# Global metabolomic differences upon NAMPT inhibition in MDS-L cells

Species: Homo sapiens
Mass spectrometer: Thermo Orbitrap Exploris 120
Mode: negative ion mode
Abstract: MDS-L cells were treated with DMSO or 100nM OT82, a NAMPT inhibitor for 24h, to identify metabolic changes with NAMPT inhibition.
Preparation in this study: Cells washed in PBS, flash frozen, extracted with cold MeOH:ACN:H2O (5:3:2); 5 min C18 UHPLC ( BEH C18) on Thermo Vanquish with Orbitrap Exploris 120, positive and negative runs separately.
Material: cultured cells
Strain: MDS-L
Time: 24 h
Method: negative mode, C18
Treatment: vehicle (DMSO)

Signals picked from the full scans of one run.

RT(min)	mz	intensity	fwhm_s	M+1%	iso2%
1.90	540.331	6.5e4	3	-	-
1.90	171.027	4.8e4	5	-	-
1.90	387.287	4.7e4	2	-	-
1.90	217.108	4.6e4	4	-	-
1.90	534.984	3.0e5	1	-	-
1.90	135.045	1.9e5	4	-	-
1.90	476.979	1.8e5	1	-	-
1.90	151.040	1.8e5	3	-	-
1.90	392.976	1.7e5	2	-	-
1.90	387.166	1.7e5	7	-	-
1.90	506.990	1.5e5	1	-	-
1.90	401.218	9.8e4	16	-	-
1.90	327.218	7.8e4	6	-	-
1.90	249.023	7.7e4	2	-	-
1.90	287.223	7.6e4	3	-	-
1.90	122.025	7.4e4	2	-	-
1.90	142.975	6.7e4	11	-	-
1.90	141.092	6.6e4	4	-	-
1.90	181.051	6.1e4	2	-	-
1.90	316.148	5.6e4	6	-	-
1.90	309.171	5.2e4	2	-	-
1.90	291.145	5.0e4	6	-	-
1.90	517.265	4.8e4	3	-	-
1.90	501.234	4.2e4	4	-	-
1.91	343.213	2.3e5	2	-	-
1.91	359.171	2.3e5	10	-	-
1.91	256.192	1.6e5	2	-	-
1.91	435.203	1.1e5	2	-	-
1.91	197.082	5.3e4	2	-	-
1.91	379.197	5.2e4	3	-	-
1.91	84.991	4.9e4	5	-	-
1.91	385.223	4.3e4	2	-	-
1.91	137.061	4.3e4	3	-	-
1.91	329.233	3.3e5	2	23	-
1.91	366.221	9.4e4	6	-	-
1.91	208.105	8.4e4	9	-	-
1.91	407.148	7.9e4	4	-	-
1.91	100.934	5.5e4	12	-	-
1.91	162.104	4.3e4	2	-	-
1.91	313.202	4.0e4	2	-	-
